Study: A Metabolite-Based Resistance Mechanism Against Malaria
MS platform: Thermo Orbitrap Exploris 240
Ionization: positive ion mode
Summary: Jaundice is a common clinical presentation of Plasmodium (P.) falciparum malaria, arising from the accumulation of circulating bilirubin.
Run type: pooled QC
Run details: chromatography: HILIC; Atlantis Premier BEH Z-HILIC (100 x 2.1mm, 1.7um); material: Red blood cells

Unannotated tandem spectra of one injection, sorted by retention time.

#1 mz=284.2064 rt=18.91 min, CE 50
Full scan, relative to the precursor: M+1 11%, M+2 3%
217.3364 84
102.2675 100
87.6474 77
77.5388 79
59.9999 81

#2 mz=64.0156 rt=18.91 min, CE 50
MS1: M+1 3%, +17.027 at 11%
55.6348 98
52.6352 86
51.9695 87
42.1102 100

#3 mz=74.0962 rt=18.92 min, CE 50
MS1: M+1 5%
74.0963 100
46.0650 11

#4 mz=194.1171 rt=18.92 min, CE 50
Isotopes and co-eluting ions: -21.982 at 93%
194.1181 70
135.0439 100
125.9367 30
107.0493 55
99.0674 30
80.9565 32
58.0653 38

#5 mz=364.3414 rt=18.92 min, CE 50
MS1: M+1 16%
200.9296 100
178.0227 82
169.7442 82
142.7622 83
101.8192 91
66.5428 78

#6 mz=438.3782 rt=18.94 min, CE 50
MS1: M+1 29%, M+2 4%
328.0484 73
311.1505 84
117.0288 84
89.0596 100

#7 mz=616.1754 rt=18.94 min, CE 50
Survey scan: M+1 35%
616.1716 100
557.1642 60
498.1511 69
497.1428 55

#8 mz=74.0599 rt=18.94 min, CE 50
74.0601 6
46.0651 100

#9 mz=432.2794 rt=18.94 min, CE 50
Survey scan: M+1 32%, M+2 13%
391.4065 100
300.0912 79
214.8397 73
214.1768 78
150.9902 79
60.0134 79

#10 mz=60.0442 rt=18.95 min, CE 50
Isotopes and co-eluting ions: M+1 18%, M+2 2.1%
60.0443 100
43.0178 30
42.0337 1

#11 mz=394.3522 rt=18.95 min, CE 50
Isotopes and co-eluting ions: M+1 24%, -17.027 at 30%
290.2855 98
106.7611 91
74.0234 100
72.2938 92
62.5781 86
61.6864 85
56.8635 99

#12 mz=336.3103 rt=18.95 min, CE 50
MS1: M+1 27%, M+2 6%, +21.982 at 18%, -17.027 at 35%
249.7095 88
197.0680 100
154.9501 80
135.6394 75
109.7180 70
65.5928 84
57.2119 69
56.4082 72

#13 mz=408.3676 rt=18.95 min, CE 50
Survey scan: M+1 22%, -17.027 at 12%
304.2869 100
292.9633 85
71.9725 85
52.0628 93

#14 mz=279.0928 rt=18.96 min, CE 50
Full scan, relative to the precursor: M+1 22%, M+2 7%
279.0950 100
256.6733 81
219.0539 79
147.9941 72
102.7116 73
84.1659 82
51.3700 78

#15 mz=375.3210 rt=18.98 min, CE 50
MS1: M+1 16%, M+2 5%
140.9076 81
97.0873 88
96.1040 88
93.9522 100

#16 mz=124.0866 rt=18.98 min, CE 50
124.0873 69
42.0338 100

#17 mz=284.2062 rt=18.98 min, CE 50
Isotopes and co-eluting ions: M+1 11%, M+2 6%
172.2894 80
125.6654 85
59.7077 82
53.8119 100

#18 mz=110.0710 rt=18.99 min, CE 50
110.0713 100
93.0099 66

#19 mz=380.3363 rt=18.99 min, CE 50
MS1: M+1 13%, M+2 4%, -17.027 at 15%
214.7179 100
193.9265 94
128.7862 87
118.2313 81
90.8162 90
67.5907 95

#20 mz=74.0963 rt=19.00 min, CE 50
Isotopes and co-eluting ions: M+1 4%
74.0964 100
46.0651 10

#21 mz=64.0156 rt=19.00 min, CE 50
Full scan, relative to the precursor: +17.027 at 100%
57.8144 100
50.9151 91
50.1167 85

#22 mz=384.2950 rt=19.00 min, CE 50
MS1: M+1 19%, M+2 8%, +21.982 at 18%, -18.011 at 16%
128.7068 95
96.2681 78
93.8262 83
58.4342 84
58.1916 80
57.0491 88
52.6688 100

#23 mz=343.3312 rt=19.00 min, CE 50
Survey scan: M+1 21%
270.7005 83
231.4966 76
183.9362 85
123.7300 81
118.2082 86
78.7595 94
72.4667 100
57.2671 97

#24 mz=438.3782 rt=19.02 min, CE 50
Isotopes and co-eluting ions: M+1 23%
144.0381 79
134.7466 78
89.0597 100
54.4618 88

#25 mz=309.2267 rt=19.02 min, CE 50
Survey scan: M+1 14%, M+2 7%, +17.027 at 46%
59.0493 100

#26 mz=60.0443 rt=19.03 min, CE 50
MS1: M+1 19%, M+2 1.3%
60.0443 100
43.0178 32

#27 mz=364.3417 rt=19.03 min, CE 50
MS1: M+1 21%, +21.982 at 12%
197.9301 100
195.5368 87
59.4294 83
53.4016 91

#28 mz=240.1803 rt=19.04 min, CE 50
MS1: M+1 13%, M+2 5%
158.6477 75
130.8463 100
99.4810 97
82.2481 73
74.5612 79
71.7941 75
65.6581 87

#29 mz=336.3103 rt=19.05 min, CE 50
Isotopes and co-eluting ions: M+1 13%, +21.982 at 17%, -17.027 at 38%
300.4842 87
246.5733 95
228.4314 81
135.5369 84
134.2771 100
70.1889 89
60.1739 82

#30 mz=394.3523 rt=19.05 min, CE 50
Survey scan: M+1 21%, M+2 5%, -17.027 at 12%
159.6305 100
146.5667 91
127.1518 95
62.8975 84
61.7208 82

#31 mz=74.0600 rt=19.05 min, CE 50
74.0599 6
46.0650 100

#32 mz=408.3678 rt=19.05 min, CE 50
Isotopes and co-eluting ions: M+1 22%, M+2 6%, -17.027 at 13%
115.8126 94
113.7458 83
104.9902 89
94.7400 94
92.9334 95
80.8862 100
67.7046 93

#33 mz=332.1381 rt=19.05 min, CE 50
240.2685 21
91.0541 100
58.0650 37

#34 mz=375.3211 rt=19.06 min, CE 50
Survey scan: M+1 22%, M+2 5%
181.5851 100
115.7615 83
108.4817 95
104.4874 86
93.4764 85
93.2353 74
91.5174 82
85.9584 74
55.0543 95

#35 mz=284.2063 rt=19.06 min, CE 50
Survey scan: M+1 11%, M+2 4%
218.4596 92
78.1696 100
72.4798 98
64.6380 95
62.5444 89
58.9312 85

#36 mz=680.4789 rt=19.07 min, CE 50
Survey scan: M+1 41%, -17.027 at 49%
340.5055 100
306.8477 76
128.6372 74
113.8507 82
104.2583 75

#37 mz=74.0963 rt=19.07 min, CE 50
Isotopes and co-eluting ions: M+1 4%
74.0964 100
46.0650 11

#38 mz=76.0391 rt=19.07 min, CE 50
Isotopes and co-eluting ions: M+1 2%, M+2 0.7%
76.0394 100
72.6925 28

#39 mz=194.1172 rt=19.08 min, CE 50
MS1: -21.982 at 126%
194.1176 67
135.0445 100
60.2264 29
58.0651 35

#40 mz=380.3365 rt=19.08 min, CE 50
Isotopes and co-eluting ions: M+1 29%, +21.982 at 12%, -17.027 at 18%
262.9181 79
115.7654 73
89.0600 100
74.2781 67
53.5466 65
51.9949 74

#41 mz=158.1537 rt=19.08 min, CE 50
158.1532 100
95.1840 70
91.3338 74
56.2401 71

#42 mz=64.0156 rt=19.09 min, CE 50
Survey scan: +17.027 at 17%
47.4858 97
45.3058 100

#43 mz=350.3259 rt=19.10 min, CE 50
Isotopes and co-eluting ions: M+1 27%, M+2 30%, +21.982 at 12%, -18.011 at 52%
117.9873 100
94.9633 87
58.9103 94
50.7710 89

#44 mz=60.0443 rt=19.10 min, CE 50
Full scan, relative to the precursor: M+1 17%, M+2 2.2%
60.0443 100
43.0178 30
42.0338 1

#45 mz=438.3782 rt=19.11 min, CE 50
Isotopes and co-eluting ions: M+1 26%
297.3819 89
92.8966 100
89.7313 94

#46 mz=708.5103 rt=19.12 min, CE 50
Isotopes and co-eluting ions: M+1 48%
607.3928 40
551.3284 71
495.2652 100
439.2025 63
383.1403 71
348.9320 10
327.0763 78
264.7474 8
251.0478 15

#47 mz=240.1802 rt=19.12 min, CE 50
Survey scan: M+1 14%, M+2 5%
124.2960 89
106.6645 82
92.5573 74
79.3059 75
67.7752 100
55.7009 69
55.6238 79
52.2424 71

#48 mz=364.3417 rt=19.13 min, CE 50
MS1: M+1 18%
338.1148 85
184.1292 81
142.9257 100
96.0597 85

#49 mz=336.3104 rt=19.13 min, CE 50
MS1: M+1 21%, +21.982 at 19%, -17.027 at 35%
271.7932 95
197.9998 88
127.4461 81
90.3536 100
86.2508 84
55.3482 95

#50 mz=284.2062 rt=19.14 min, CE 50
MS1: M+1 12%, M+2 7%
230.2460 92
127.7820 90
86.1210 97
78.5185 88
71.3870 100
66.0040 94

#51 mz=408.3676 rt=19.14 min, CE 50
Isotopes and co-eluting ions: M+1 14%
146.2272 87
103.0321 92
72.3426 90
66.6695 100

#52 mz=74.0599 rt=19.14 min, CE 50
74.0599 7
46.0651 100

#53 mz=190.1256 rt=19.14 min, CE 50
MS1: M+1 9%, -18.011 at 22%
138.9968 82
128.4436 80
127.2076 100
76.1761 77
58.1541 88
46.1599 79
44.9208 81

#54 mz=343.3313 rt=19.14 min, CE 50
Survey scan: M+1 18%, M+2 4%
279.4539 100
191.1850 89
114.5731 85
50.6415 74

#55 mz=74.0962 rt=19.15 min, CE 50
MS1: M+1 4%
74.0963 100
46.0650 11

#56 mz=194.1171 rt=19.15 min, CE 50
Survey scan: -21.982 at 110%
194.1173 62
135.0441 100
107.0490 26
89.7518 21
82.6560 22
49.5269 20

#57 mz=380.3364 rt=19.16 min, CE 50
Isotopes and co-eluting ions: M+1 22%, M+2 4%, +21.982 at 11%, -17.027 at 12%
228.4229 100
68.8778 77
66.7670 85

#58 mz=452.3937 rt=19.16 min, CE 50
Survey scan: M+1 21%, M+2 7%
299.5667 71
248.0531 64
94.1796 62
89.0598 100
82.4161 68
52.4259 69
51.9582 65

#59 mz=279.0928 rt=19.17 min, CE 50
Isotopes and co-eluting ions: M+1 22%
279.0954 77
201.0472 100
131.5371 65
128.6511 57
84.0275 54
52.8775 54

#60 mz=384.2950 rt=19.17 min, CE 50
266.3268 81
266.0036 68
216.8693 77
199.8600 87
59.0492 100
